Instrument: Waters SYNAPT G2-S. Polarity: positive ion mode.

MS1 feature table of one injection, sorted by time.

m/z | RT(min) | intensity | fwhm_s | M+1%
806.574 | 12.76 | 2.2e3 | 46 | -
691.475 | 12.76 | 2.1e3 | 68 | -
595.465 | 12.76 | 2.0e3 | 117 | -
759.571 | 12.76 | 1.8e3 | 34 | 64
677.455 | 12.76 | 1.5e3 | 16 | -
899.618 | 12.80 | 2.8e3 | 68 | 64
664.452 | 12.80 | 2.3e3 | 32 | -
696.646 | 12.80 | 2.3e3 | 30 | -
733.481 | 12.80 | 1.6e3 | 26 | -
870.571 | 12.80 | 1.6e3 | 54 | -
139.988 | 12.85 | 4.8e3 | 82 | -
819.551 | 12.85 | 3.7e3 | 56 | -
817.518 | 12.85 | 3.2e3 | 28 | -
790.547 | 12.85 | 2.7e3 | 51 | -
745.462 | 12.85 | 2.4e3 | 36 | -
658.486 | 12.85 | 2.2e3 | 24 | -
946.765 | 12.85 | 2.2e3 | 44 | -
835.527 | 12.85 | 1.8e3 | 52 | -
833.609 | 12.85 | 1.8e3 | 57 | -
824.583 | 12.85 | 1.8e3 | 44 | -
643.453 | 12.85 | 1.7e3 | 31 | -
659.436 | 12.85 | 1.6e3 | 16 | -
848.542 | 12.85 | 1.5e3 | 24 | -
100.957 | 12.89 | 3.1e3 | 76 | -
955.666 | 12.89 | 2.2e3 | 18 | -
649.462 | 12.89 | 2.2e3 | 44 | -
885.544 | 12.89 | 2.1e3 | 59 | -
727.471 | 12.89 | 2.1e3 | 62 | -
777.536 | 12.89 | 2.1e3 | 16 | -
821.564 | 12.89 | 1.8e3 | 26 | -
99.969 | 12.89 | 1.7e3 | 56 | -
771.497 | 12.89 | 1.6e3 | 22 | -
667.639 | 12.89 | 1.5e3 | 24 | -
98.961 | 12.92 | 7.5e3 | 80 | -
847.580 | 12.92 | 3.2e3 | 42 | 58
759.492 | 12.92 | 2.5e3 | 34 | -
773.520 | 12.92 | 1.9e3 | 12 | -
749.521 | 12.92 | 1.9e3 | 40 | -
863.558 | 12.92 | 1.8e3 | 22 | -
736.550 | 12.92 | 1.8e3 | 16 | -
